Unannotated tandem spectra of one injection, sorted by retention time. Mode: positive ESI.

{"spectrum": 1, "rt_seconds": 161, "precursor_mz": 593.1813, "msms": [[137.0608, 271], [152.0578, 195], [183.0241, 157], [231.1665, 141], [250.0809, 147], [251.1023, 201], [266.1499, 163], [267.0799, 179], [267.1562, 255], [268.0898, 201], [279.0545, 190], [281.1310, 147], [285.1656, 147], [295.0836, 136], [295.1589, 136], [299.1307, 163], [303.1300, 168], [311.0964, 228], [337.1067, 141], [337.1492, 152], [339.1487, 141], [349.0487, 174], [349.1678, 337], [351.1328, 152], [359.1100, 136], [365.0746, 157], [367.1684, 163], [368.1327, 168], [373.1552, 163], [422.1609, 141], [449.2100, 147], [481.2708, 141], [500.2981, 157], [536.9551, 179], [561.1769, 168], [593.1874, 999]]}

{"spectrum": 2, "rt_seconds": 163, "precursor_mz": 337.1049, "msms": [[97.8838, 151], [117.0908, 131], [147.0726, 145], [163.0448, 191], [167.0513, 151], [209.0903, 177], [219.0871, 151], [219.1460, 184], [221.0753, 145], [221.2738, 131], [227.0941, 118], [231.1303, 151], [239.0937, 158], [246.1224, 138], [252.1322, 151], [253.9855, 138], [257.0798, 230], [263.0887, 151], [265.9811, 131], [277.1451, 131], [278.1174, 151], [279.1212, 197], [283.1884, 151], [289.0767, 151], [290.1952, 158], [293.1371, 151], [301.1664, 158], [303.0910, 118], [303.1327, 151], [315.0678, 171], [317.1923, 158], [319.1354, 131], [321.1449, 296], [333.3972, 145], [335.1468, 191], [337.1053, 999]]}

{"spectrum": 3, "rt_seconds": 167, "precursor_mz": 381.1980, "msms": [[125.0949, 100], [143.1028, 222], [145.0892, 140], [146.0479, 113], [166.0950, 131], [167.0692, 113], [190.0932, 157], [213.0799, 96], [219.0190, 105], [220.1049, 96], [221.0484, 109], [223.0962, 100], [237.0317, 140], [267.1546, 122], [269.1439, 122], [278.0108, 140], [279.1110, 131], [279.1642, 109], [281.1809, 126], [294.2391, 96], [299.0789, 105], [322.6740, 148], [327.8314, 170], [336.1953, 113], [341.0840, 96], [345.1823, 310], [347.1796, 148], [361.0712, 140], [361.1719, 122], [363.1940, 175], [364.0934, 135], [364.1466, 122], [364.1946, 253], [365.1811, 118], [379.1881, 105], [381.1990, 999]]}

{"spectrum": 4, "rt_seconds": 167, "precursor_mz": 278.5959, "msms": [[85.0250, 666], [87.0440, 805], [163.0726, 666], [166.0873, 749], [167.1026, 694], [177.0865, 583], [201.0059, 333], [209.1160, 666], [215.0817, 999], [217.0782, 694], [225.0906, 444], [233.0809, 694], [234.1158, 555], [241.1425, 527], [245.1608, 721], [251.1085, 777], [251.9138, 583], [254.0836, 888], [257.1019, 943], [270.1446, 805], [277.0719, 611]]}

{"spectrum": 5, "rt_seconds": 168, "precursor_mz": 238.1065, "msms": [[83.0499, 283], [108.8478, 168], [120.0794, 999], [123.0411, 168], [166.0696, 300], [166.0902, 203], [167.0901, 256], [174.0760, 133], [175.0890, 362], [176.0469, 177], [189.0653, 186], [189.0899, 195], [192.1001, 787], [192.1363, 274], [193.1051, 248], [203.0613, 186], [219.0518, 168], [219.0968, 256], [220.0994, 195]]}

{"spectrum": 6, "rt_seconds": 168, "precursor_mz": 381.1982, "msms": [[105.0319, 241], [113.9871, 275], [121.0282, 232], [131.0537, 224], [139.0487, 232], [143.1061, 275], [147.1138, 258], [165.0856, 267], [173.0618, 318], [173.1340, 267], [173.1523, 267], [183.0810, 250], [206.0434, 224], [221.1051, 232], [237.0107, 258], [257.0353, 232], [261.1479, 370], [263.2084, 224], [314.6829, 224], [317.1465, 250], [321.1488, 284], [325.1691, 224], [327.1403, 275], [337.1643, 241], [339.1015, 353], [345.1447, 474], [345.1813, 508], [358.0772, 215], [363.1618, 293], [363.1968, 921], [363.2928, 250], [364.1913, 327], [365.1844, 215], [372.1600, 232], [379.1667, 327], [381.2021, 999]]}

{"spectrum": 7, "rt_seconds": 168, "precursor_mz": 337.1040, "msms": [[138.0619, 226], [151.0358, 156], [156.1469, 200], [163.0806, 200], [177.0630, 148], [181.0495, 243], [192.0728, 191], [192.9211, 200], [194.0041, 252], [201.0938, 269], [206.0634, 278], [211.0445, 200], [224.0912, 209], [234.0644, 261], [237.0260, 235], [239.1124, 139], [241.1368, 261], [247.0827, 156], [253.9191, 269], [260.0292, 269], [267.1551, 174], [272.0206, 174], [279.1448, 148], [292.1221, 174], [301.0077, 182], [305.0951, 417], [306.1848, 252], [319.1747, 182], [321.0632, 243], [321.1595, 200], [322.2025, 156], [324.0784, 287], [327.1004, 217], [335.1944, 148], [335.2181, 235], [337.1061, 999]]}

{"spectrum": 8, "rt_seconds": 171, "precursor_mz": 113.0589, "msms": [[113.0596, 999], [113.0935, 81]]}

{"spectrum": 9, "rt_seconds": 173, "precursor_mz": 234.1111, "msms": [[113.0638, 156], [143.1120, 177], [146.0574, 312], [149.0084, 184], [153.0588, 255], [167.9712, 142], [168.0718, 213], [190.0903, 255], [193.0562, 92], [197.0473, 135], [201.0707, 198], [201.1131, 177], [207.0561, 156], [207.1134, 213], [212.0976, 468], [212.1215, 198], [212.9780, 142], [214.0664, 205], [219.1220, 156], [229.8630, 205], [231.8813, 262], [234.1124, 999]]}

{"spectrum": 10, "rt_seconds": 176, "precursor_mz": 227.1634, "msms": [[83.0463, 144], [91.0561, 134], [99.0458, 211], [99.0795, 144], [107.0869, 124], [109.0640, 139], [109.1017, 314], [123.0787, 190], [123.1229, 134], [124.0838, 124], [127.0742, 216], [127.1127, 402], [128.1157, 139], [133.0997, 139], [137.0645, 124], [140.0509, 134], [149.1335, 340], [151.1105, 288], [152.1686, 155], [167.0643, 144], [167.1414, 242], [168.0697, 144], [168.9228, 124], [169.0574, 124], [169.1240, 139], [173.1326, 185], [181.0576, 144], [191.1413, 134], [194.0596, 170], [208.1384, 124], [209.1536, 767], [211.1487, 129], [213.0077, 139], [215.0909, 124], [216.0968, 196], [227.1598, 999]]}

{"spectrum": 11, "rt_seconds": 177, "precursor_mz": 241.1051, "msms": [[121.1005, 124], [163.1111, 124], [167.0618, 109], [172.0901, 52], [176.9835, 124], [177.9891, 90], [178.0794, 147], [179.1120, 95], [187.0253, 100], [189.0051, 81], [192.0949, 166], [194.9929, 62], [205.1611, 86], [207.1283, 76], [207.1483, 119], [213.0089, 114], [213.0338, 90], [219.0990, 200], [224.0959, 114], [225.0163, 105], [225.1209, 95], [228.0256, 176], [231.0213, 76], [239.2418, 95], [241.1061, 999]]}

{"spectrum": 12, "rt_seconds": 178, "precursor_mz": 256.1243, "msms": [[83.0499, 62], [95.0827, 57], [116.9637, 57], [120.0377, 93], [126.0435, 82], [155.0191, 57], [160.0631, 124], [161.0498, 69], [161.0679, 62], [165.0037, 69], [168.0732, 150], [169.0625, 60], [173.0763, 60], [178.0926, 55], [181.0334, 66], [181.0602, 57], [181.0843, 62], [183.0971, 55], [190.0838, 71], [191.0337, 64], [195.1013, 57], [198.0470, 69], [198.1198, 60], [204.1069, 71], [205.0897, 91], [209.0903, 69], [221.1376, 55], [229.0430, 60], [232.7590, 57], [233.0728, 80], [233.1299, 95], [233.7658, 60], [234.1101, 159], [247.0857, 62], [248.1104, 57], [256.1261, 999]]}

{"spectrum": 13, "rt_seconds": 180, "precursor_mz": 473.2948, "msms": [[89.0576, 291], [103.0744, 790], [116.0437, 263], [133.1158, 336], [147.1010, 554], [172.0534, 245], [177.1160, 736], [183.0701, 309], [193.1617, 254], [221.1371, 263], [229.0852, 263], [234.1679, 218], [239.1397, 336], [249.1183, 272], [254.1665, 227], [255.0913, 263], [267.1560, 390], [268.1650, 336], [272.1058, 263], [274.1332, 227], [275.1299, 218], [279.1247, 309], [306.1324, 236], [309.1904, 227], [315.1598, 227], [332.0859, 245], [339.1196, 254], [356.1390, 245], [359.0764, 245], [359.1670, 381], [393.0565, 372], [395.1360, 236], [411.2043, 218], [441.6534, 245], [457.1963, 263], [473.2895, 999]]}

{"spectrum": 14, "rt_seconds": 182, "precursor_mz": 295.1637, "msms": [[89.9459, 131], [93.0489, 164], [93.0681, 210], [95.0846, 177], [121.0194, 210], [121.0377, 270], [125.0573, 164], [139.0510, 329], [144.1099, 145], [149.0598, 204], [149.0938, 145], [165.0548, 105], [181.0789, 289], [190.0989, 164], [193.0317, 105], [197.1148, 289], [210.8882, 105], [211.0270, 118], [224.1775, 72], [231.0758, 59], [232.1063, 217], [237.1056, 118], [248.1292, 164], [251.0741, 164], [251.1530, 92], [256.0400, 204], [277.1497, 204], [277.9315, 151], [293.1311, 171], [295.1598, 999]]}

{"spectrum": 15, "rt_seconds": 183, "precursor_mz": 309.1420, "msms": [[112.9603, 183], [158.0789, 198], [163.1136, 137], [165.0651, 145], [178.9973, 275], [179.1093, 206], [180.0727, 206], [187.1369, 160], [197.1092, 214], [216.9758, 160], [221.1554, 114], [223.1143, 252], [231.0011, 183], [231.0970, 137], [235.0983, 137], [238.1033, 297], [241.0779, 145], [243.0827, 175], [251.0994, 168], [255.0213, 198], [259.0378, 214], [262.1626, 130], [263.1179, 229], [267.1159, 191], [272.0927, 191], [273.0231, 313], [273.0560, 168], [275.0614, 191], [285.8893, 282], [291.1255, 137], [291.1833, 168], [292.1526, 221], [293.1825, 252], [303.0669, 206], [307.1527, 351], [309.1414, 999]]}

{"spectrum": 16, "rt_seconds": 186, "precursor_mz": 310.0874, "msms": [[93.0662, 470], [97.0267, 607], [127.0113, 549], [155.1432, 646], [158.9967, 510], [163.1142, 588], [167.0702, 627], [170.9945, 568], [187.1479, 607], [192.9847, 490], [194.0929, 646], [207.1082, 607], [208.0866, 568], [209.0470, 686], [211.0647, 588], [211.1024, 686], [228.0646, 705], [230.9579, 510], [230.9942, 862], [233.0995, 588], [235.0847, 568], [236.0856, 568], [237.0260, 646], [237.0984, 588], [245.0979, 510], [251.1184, 510], [253.0471, 568], [253.0757, 607], [263.0698, 490], [275.0301, 549], [286.0107, 490], [291.0788, 999], [292.0438, 607], [293.1492, 686], [308.1597, 999], [310.0870, 705]]}

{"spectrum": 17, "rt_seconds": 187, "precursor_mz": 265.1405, "msms": [[83.0499, 64], [99.0399, 86], [111.0613, 80], [111.0802, 89], [114.0615, 77], [121.0633, 91], [139.0488, 69], [148.1398, 83], [156.0648, 83], [159.0821, 58], [173.0685, 75], [173.0921, 61], [183.0972, 64], [185.1157, 100], [188.8327, 72], [189.0900, 64], [190.0634, 77], [197.1261, 100], [204.8931, 30], [205.0894, 158], [207.1484, 44], [209.0847, 75], [209.1132, 235], [213.0368, 72], [213.1211, 55], [223.0728, 55], [223.1293, 77], [228.0647, 39], [230.9216, 72], [240.1328, 83], [246.0852, 100], [247.1328, 100], [249.1494, 155], [263.0858, 119], [263.2343, 58], [265.1406, 999]]}

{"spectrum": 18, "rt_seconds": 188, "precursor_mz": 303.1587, "msms": [[101.0536, 103], [115.0398, 99], [139.1144, 164], [146.0649, 114], [151.0038, 84], [157.1239, 107], [177.0179, 122], [181.0521, 107], [181.1191, 122], [191.1135, 149], [192.1059, 122], [199.0628, 84], [207.1367, 95], [209.1146, 263], [210.1254, 88], [220.0846, 118], [231.1364, 107], [235.1532, 88], [238.1709, 84], [242.0591, 111], [249.1508, 95], [256.1880, 99], [259.0858, 95], [263.0726, 103], [263.1049, 88], [266.0787, 122], [267.1560, 191], [268.1550, 95], [268.1627, 88], [268.1724, 122], [275.0175, 88], [282.0937, 111], [283.1952, 141], [285.2768, 103], [301.1511, 137], [303.1599, 999]]}

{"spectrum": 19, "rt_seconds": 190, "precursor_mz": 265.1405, "msms": [[109.0305, 50], [121.0662, 63], [123.0807, 33], [131.0899, 65], [141.0896, 83], [147.0797, 73], [161.1001, 78], [171.1193, 48], [173.0577, 48], [181.0144, 75], [187.0522, 15], [189.0047, 50], [189.1225, 88], [190.0658, 60], [191.1105, 78], [192.1111, 30], [195.1121, 15], [197.0502, 43], [203.1405, 60], [205.0894, 53], [205.1179, 45], [209.1189, 63], [217.0782, 53], [221.0633, 55], [223.0992, 50], [224.1593, 45], [225.0458, 55], [231.1391, 38], [247.0948, 63], [249.1117, 58], [249.1469, 65], [252.1220, 88], [254.0043, 48], [265.1409, 999]]}

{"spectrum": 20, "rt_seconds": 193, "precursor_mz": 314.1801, "msms": [[89.0587, 398], [103.0532, 245], [103.0754, 999], [104.0757, 466], [105.0684, 305], [107.0472, 508], [109.1012, 288], [133.0711, 262], [133.0850, 406], [134.0892, 220], [143.0835, 245], [144.0786, 288], [144.1120, 271], [147.1005, 406], [148.1031, 440], [155.0982, 567], [175.0965, 313], [177.0520, 279], [177.1066, 601], [177.1289, 330], [193.0756, 229], [239.1409, 483], [251.0540, 212], [277.1169, 271], [283.1511, 339], [284.1808, 229], [287.0786, 271], [287.1461, 237], [294.1259, 296], [294.1710, 254], [295.0560, 212], [307.0419, 229], [312.1543, 237]]}

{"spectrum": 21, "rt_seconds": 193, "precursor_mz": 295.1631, "msms": [[99.0416, 197], [101.0955, 228], [107.0475, 425], [125.1016, 275], [136.0658, 197], [139.0484, 197], [139.0766, 252], [149.0935, 220], [152.0602, 220], [153.0785, 189], [161.1279, 189], [163.1107, 205], [193.0617, 165], [199.0736, 220], [205.1007, 212], [207.1364, 291], [220.0871, 205], [224.9112, 189], [230.0382, 330], [231.0240, 236], [238.0967, 212], [242.2663, 197], [248.1619, 228], [251.1241, 236], [265.0429, 244], [265.2180, 252], [273.1378, 189], [276.1014, 268], [277.1016, 197], [277.1496, 275], [279.1108, 220], [279.1541, 283], [279.1874, 228], [283.0640, 197], [293.1366, 181], [295.1603, 999]]}

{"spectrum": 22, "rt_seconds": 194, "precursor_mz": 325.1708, "msms": [[97.1128, 552], [102.9683, 921], [115.0353, 473], [133.0803, 973], [137.0572, 737], [151.1064, 815], [157.0986, 710], [169.1917, 947], [170.1255, 658], [175.0491, 868], [192.1359, 947], [198.1167, 815], [198.9894, 552], [210.0442, 999], [219.0750, 737], [227.0517, 894], [229.0547, 605], [235.1467, 684], [243.0263, 500], [249.0268, 500], [249.0645, 684], [249.1493, 605], [261.1570, 842], [265.1856, 526], [268.1874, 658], [279.1541, 658], [289.0695, 684], [290.1778, 815], [303.0421, 684], [305.1501, 631], [306.1458, 658], [307.1920, 526], [309.2303, 500], [315.1628, 684], [323.1588, 815], [323.3431, 631]]}

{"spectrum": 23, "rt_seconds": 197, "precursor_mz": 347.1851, "msms": [[89.0605, 55], [103.0774, 57], [113.0429, 62], [113.0612, 78], [124.0483, 44], [128.0999, 62], [131.0878, 59], [137.0575, 78], [141.0117, 49], [163.0745, 93], [170.1207, 55], [173.0947, 70], [177.1186, 62], [181.0522, 49], [209.0846, 53], [234.0787, 70], [235.0678, 53], [236.1224, 62], [242.1118, 68], [247.0826, 66], [251.1184, 51], [285.1996, 51], [287.0253, 70], [293.2327, 45], [309.1749, 45], [312.1910, 62], [315.1812, 53], [321.0489, 49], [326.1574, 70], [327.1508, 51], [335.0503, 49], [345.1386, 51], [345.1831, 83], [347.1865, 999]]}

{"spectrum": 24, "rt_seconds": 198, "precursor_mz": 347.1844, "msms": [[80.0538, 649], [89.0613, 799], [95.0866, 566], [103.0757, 999], [104.0809, 516], [107.0889, 500], [127.0808, 416], [133.0886, 599], [147.0944, 400], [171.1195, 350], [177.1104, 733], [181.0521, 366], [187.1151, 433], [190.0742, 616], [211.0965, 350], [221.1396, 549], [225.1566, 516], [233.0981, 633], [237.0842, 400], [239.1492, 466], [242.1273, 616], [247.0513, 450], [253.1643, 333], [271.1343, 500], [275.0803, 516], [275.1167, 450], [292.1594, 350], [307.0774, 400], [312.2007, 649], [315.0220, 416], [316.1718, 400], [325.1151, 350], [330.1653, 333], [331.1684, 766], [345.1755, 483], [345.2384, 366]]}

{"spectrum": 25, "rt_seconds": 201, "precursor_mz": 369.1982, "msms": [[89.0626, 87], [97.0560, 68], [109.1034, 79], [134.0732, 87], [151.1188, 95], [167.0898, 103], [175.0914, 87], [177.1131, 76], [180.1287, 76], [186.1519, 79], [198.1000, 95], [205.0981, 81], [208.0404, 84], [209.1017, 76], [229.9207, 71], [232.1182, 87], [244.0024, 79], [247.0898, 90], [249.0333, 76], [249.1527, 71], [251.1270, 106], [256.0621, 76], [257.0988, 79], [267.0767, 71], [271.1636, 84], [276.1513, 79], [283.1748, 79], [293.1096, 87], [340.1837, 73], [349.1604, 84], [349.2054, 122], [351.2069, 87], [358.2011, 87], [367.2070, 687], [367.6909, 147], [369.2005, 999]]}

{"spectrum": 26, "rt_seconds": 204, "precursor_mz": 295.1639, "msms": [[84.0893, 173], [91.0522, 150], [95.0846, 150], [121.0391, 289], [122.0445, 139], [124.9992, 179], [133.0490, 179], [134.9370, 133], [147.1160, 144], [150.0703, 133], [155.9949, 191], [167.1053, 127], [172.1185, 144], [175.0914, 139], [177.0548, 133], [179.1144, 208], [191.0748, 156], [191.1078, 179], [193.0841, 121], [195.0927, 121], [198.0776, 231], [199.1104, 162], [201.0371, 173], [233.1205, 110], [238.0754, 115], [245.0456, 185], [247.0855, 110], [249.1087, 208], [272.0399, 185], [275.9858, 127], [277.0886, 150], [277.1550, 907], [278.1573, 370], [285.0686, 133], [293.1369, 133], [295.1666, 999]]}

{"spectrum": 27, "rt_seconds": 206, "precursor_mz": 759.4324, "msms": [[181.0507, 109], [184.0738, 88], [233.1176, 102], [235.0952, 113], [244.0834, 98], [249.1120, 106], [272.1013, 91], [275.1265, 84], [281.1679, 91], [301.0766, 84], [331.1937, 116], [362.1850, 95], [364.9189, 106], [369.0238, 98], [369.9655, 144], [381.7562, 120], [383.1427, 88], [395.1360, 102], [410.1404, 113], [445.1766, 98], [448.1515, 88], [452.2544, 91], [461.2132, 91], [471.6515, 113], [475.2046, 91], [478.2396, 102], [479.0936, 95], [487.1432, 88], [548.6707, 91], [560.1871, 113], [603.0345, 88], [607.1961, 95], [674.7252, 95], [722.2824, 95], [748.3098, 113], [759.4351, 999]]}

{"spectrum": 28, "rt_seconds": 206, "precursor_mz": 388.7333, "msms": [[87.0481, 155], [89.0583, 703], [90.0668, 159], [91.0675, 110], [103.0756, 796], [131.0683, 155], [133.0862, 999], [134.0889, 137], [147.0799, 150], [147.1024, 336], [155.1009, 212], [161.0548, 124], [170.9970, 168], [175.0888, 115], [177.1092, 411], [185.0749, 119], [191.0529, 177], [193.0787, 146], [197.0868, 203], [201.1152, 141], [211.0607, 195], [213.1034, 124], [216.1757, 119], [221.1364, 115], [223.0964, 155], [231.0607, 115], [231.1364, 133], [235.0524, 128], [237.1332, 115], [253.0818, 146], [310.0368, 137], [317.8560, 177], [345.1347, 146], [348.1120, 159], [378.1190, 137], [380.2247, 150]]}

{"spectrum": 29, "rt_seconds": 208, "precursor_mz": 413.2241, "msms": [[89.0603, 303], [89.0828, 53], [89.0997, 72], [103.0761, 253], [107.0681, 62], [123.0453, 52], [133.0849, 198], [135.0572, 65], [135.1105, 55], [147.0976, 102], [155.0991, 59], [170.0788, 52], [173.0760, 57], [173.0996, 124], [177.1109, 174], [178.0605, 52], [184.1222, 52], [191.1215, 62], [193.0148, 64], [210.1193, 67], [221.1431, 103], [232.1272, 141], [239.1478, 71], [241.1187, 59], [242.0495, 76], [254.1390, 71], [267.1253, 60], [276.1379, 55], [287.0720, 74], [315.0887, 57], [354.0857, 57], [394.1030, 79], [402.7346, 55], [410.7157, 103], [411.2257, 74], [413.2240, 999]]}

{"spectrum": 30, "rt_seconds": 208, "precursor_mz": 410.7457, "msms": [[89.0593, 595], [101.0595, 308], [103.0744, 999], [104.0624, 287], [133.0865, 852], [134.0846, 250], [147.1051, 316], [164.1042, 353], [176.0413, 250], [177.1122, 433], [192.0863, 242], [199.1215, 382], [203.0524, 228], [205.0837, 250], [216.0993, 220], [218.1240, 272], [221.1425, 301], [224.1325, 220], [227.0638, 279], [229.0999, 257], [231.1270, 220], [233.0756, 375], [251.1274, 308], [252.1288, 242], [253.1639, 257], [263.1175, 220], [273.0425, 220], [283.1735, 235], [301.0693, 242], [336.3414, 220], [391.2144, 250], [400.2029, 287], [409.2164, 272]]}

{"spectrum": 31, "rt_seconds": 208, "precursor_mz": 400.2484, "msms": [[89.0589, 537], [103.0733, 473], [104.0776, 283], [115.0332, 167], [133.0861, 999], [135.0526, 179], [147.0998, 445], [148.1007, 185], [166.0847, 225], [177.1073, 289], [181.0867, 173], [185.0800, 139], [191.0692, 144], [193.1199, 156], [203.0383, 214], [209.1476, 266], [210.1136, 156], [221.1388, 208], [228.1394, 167], [245.2169, 144], [265.0819, 208], [275.1129, 162], [281.1107, 162], [283.1680, 231], [283.1934, 196], [287.1496, 139], [306.1633, 144], [327.0206, 150], [344.9235, 144], [355.1563, 144], [359.0419, 191], [365.1810, 173], [371.1112, 162], [371.2225, 139], [373.1726, 162]]}

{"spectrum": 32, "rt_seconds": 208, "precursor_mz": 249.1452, "msms": [[173.0917, 72], [183.1076, 88], [189.0923, 72], [201.1076, 35], [202.0576, 135], [215.1021, 85], [219.0514, 69], [230.0444, 94], [233.0596, 69], [233.1143, 63], [237.0930, 113], [249.1467, 999]]}

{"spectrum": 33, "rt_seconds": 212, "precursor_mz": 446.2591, "msms": [[89.0590, 742], [102.0709, 68], [103.0749, 999], [104.0774, 90], [117.0904, 97], [131.0676, 100], [133.0852, 981], [134.0867, 109], [147.1006, 416], [148.1055, 68], [151.0841, 71], [155.0963, 132], [160.0884, 61], [166.0882, 101], [168.1053, 57], [173.0964, 115], [175.0972, 85], [177.1111, 506], [188.1021, 130], [191.1243, 71], [195.1104, 149], [199.1231, 100], [206.1417, 77], [210.1164, 106], [217.1229, 106], [219.1208, 92], [221.1358, 118], [232.1327, 121], [235.1522, 61], [239.1429, 68], [243.1514, 64], [253.1662, 56], [254.1450, 66], [283.1719, 113], [297.1839, 57], [446.2643, 133]]}

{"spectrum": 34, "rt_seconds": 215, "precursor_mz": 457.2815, "msms": [[89.0586, 404], [91.0731, 106], [102.0691, 237], [103.0756, 999], [104.0738, 93], [117.0950, 101], [125.0950, 93], [133.0859, 797], [147.1025, 273], [147.1426, 93], [157.0813, 93], [163.0829, 98], [175.0974, 117], [177.0826, 98], [177.1114, 407], [178.1153, 87], [179.1171, 104], [188.0641, 109], [191.1298, 145], [201.0455, 90], [206.1382, 90], [210.0877, 98], [221.1364, 183], [239.1428, 98], [249.1452, 126], [263.1338, 101], [265.1648, 202], [283.1859, 90], [284.1829, 104], [300.9520, 90], [370.1108, 96], [395.1990, 96], [429.0547, 109], [439.1162, 90], [455.2311, 90], [455.2855, 98]]}

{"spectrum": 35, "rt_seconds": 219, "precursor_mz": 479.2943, "msms": [[89.0566, 380], [103.0751, 999], [104.0776, 232], [132.0860, 200], [133.0856, 593], [147.1050, 187], [165.0854, 206], [167.9610, 264], [175.0808, 200], [177.1111, 799], [177.1528, 187], [184.1196, 206], [189.0966, 193], [193.0619, 213], [211.1339, 200], [233.0748, 316], [235.1377, 213], [242.1394, 174], [243.1507, 206], [247.0948, 193], [253.1608, 245], [266.0946, 180], [281.1543, 193], [283.1882, 193], [322.1126, 174], [341.2165, 180], [345.2232, 232], [354.0633, 174], [364.2076, 180], [407.1650, 174], [441.1549, 470], [441.2345, 193], [445.2595, 180], [462.9508, 174], [468.7707, 187], [477.2173, 264]]}

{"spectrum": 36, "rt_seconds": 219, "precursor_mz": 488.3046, "msms": [[89.0587, 878], [89.0847, 271], [103.0747, 999], [105.0889, 293], [118.0819, 321], [133.0873, 978], [151.0820, 307], [172.0924, 228], [177.1136, 814], [181.0492, 264], [191.1279, 278], [195.1066, 228], [209.1419, 228], [210.1194, 300], [221.1314, 335], [232.1303, 485], [234.1432, 278], [235.1580, 271], [239.1490, 350], [251.0770, 271], [252.1542, 228], [261.1461, 235], [270.1937, 235], [310.0400, 235], [319.1697, 271], [356.2288, 235], [369.1956, 235], [371.2361, 335], [395.6940, 235], [447.1356, 243], [454.2085, 235], [464.2758, 278], [465.7831, 278], [475.2085, 235], [485.2721, 235], [486.1566, 392]]}

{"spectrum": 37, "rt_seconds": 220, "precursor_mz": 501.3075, "msms": [[89.0415, 81], [89.0592, 438], [102.0691, 86], [103.0753, 999], [103.1066, 83], [117.0900, 181], [118.0941, 95], [124.0770, 81], [131.0704, 204], [133.0852, 906], [134.0882, 199], [145.0940, 102], [146.0961, 88], [147.1007, 670], [148.1099, 86], [155.0969, 165], [157.0913, 83], [175.0960, 227], [177.1126, 686], [177.1635, 83], [178.1156, 151], [199.1221, 260], [205.9860, 86], [221.1389, 394], [222.1379, 151], [229.1151, 86], [239.1532, 104], [283.1765, 172], [284.1768, 132], [298.1774, 88], [309.1840, 86], [311.1105, 88], [341.2314, 90], [353.1908, 86], [428.2508, 79], [490.7891, 88]]}

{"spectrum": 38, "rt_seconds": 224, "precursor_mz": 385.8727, "msms": [[88.9157, 248], [89.0601, 586], [89.0923, 300], [102.0671, 255], [103.0743, 691], [129.0369, 285], [133.0859, 676], [147.0996, 503], [149.0961, 308], [161.0977, 240], [175.0783, 248], [177.1137, 999], [188.0861, 263], [189.0429, 330], [191.1291, 255], [221.1397, 315], [225.1117, 233], [230.1231, 240], [237.1438, 315], [254.1378, 248], [264.0780, 218], [265.1681, 218], [278.1538, 270], [281.1611, 240], [283.1707, 240], [292.1422, 218], [303.1569, 285], [321.1271, 225], [323.0822, 330], [337.1128, 278], [369.1499, 248], [369.2456, 323], [381.7094, 240], [383.2400, 218], [383.8738, 413], [384.1986, 451]]}

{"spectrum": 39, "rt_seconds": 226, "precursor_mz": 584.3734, "msms": [[89.0591, 626], [103.0737, 999], [103.0918, 141], [131.0726, 128], [133.0855, 932], [147.1010, 215], [161.0650, 131], [173.0947, 202], [177.1113, 212], [199.0948, 148], [221.1411, 219], [233.0700, 151], [235.1533, 155], [254.1431, 259], [279.0582, 141], [280.6907, 135], [283.1819, 155], [309.1924, 135], [327.2048, 168], [341.2182, 185], [389.2294, 155], [437.2306, 198], [534.2339, 135], [575.8602, 262], [578.3401, 626], [579.3483, 148], [581.3616, 148]]}

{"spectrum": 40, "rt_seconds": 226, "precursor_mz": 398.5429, "msms": [[89.0598, 866], [103.0752, 999], [104.0743, 187], [124.0838, 167], [133.0860, 787], [147.0997, 295], [161.1191, 172], [175.1127, 197], [177.1128, 384], [188.1045, 325], [195.1050, 226], [221.1347, 221], [233.0710, 364], [239.1388, 197], [277.1021, 320], [283.1748, 458], [296.1454, 192], [314.1461, 187], [353.8690, 221], [363.1843, 246], [363.8737, 167], [388.9417, 177], [392.2201, 182], [395.2312, 172]]}

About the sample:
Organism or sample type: Homo sapiens
Mass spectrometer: maXis
Study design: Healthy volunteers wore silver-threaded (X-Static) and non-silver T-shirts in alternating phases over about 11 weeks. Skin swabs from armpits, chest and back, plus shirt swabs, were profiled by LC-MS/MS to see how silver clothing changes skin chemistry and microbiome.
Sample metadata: method: reverse phase C18, positive ESI, Maxis Impact II; clinical group: healthy; material: skin swab, chest; time: Week 5
Dataset: Lululemon clothes study
MassIVE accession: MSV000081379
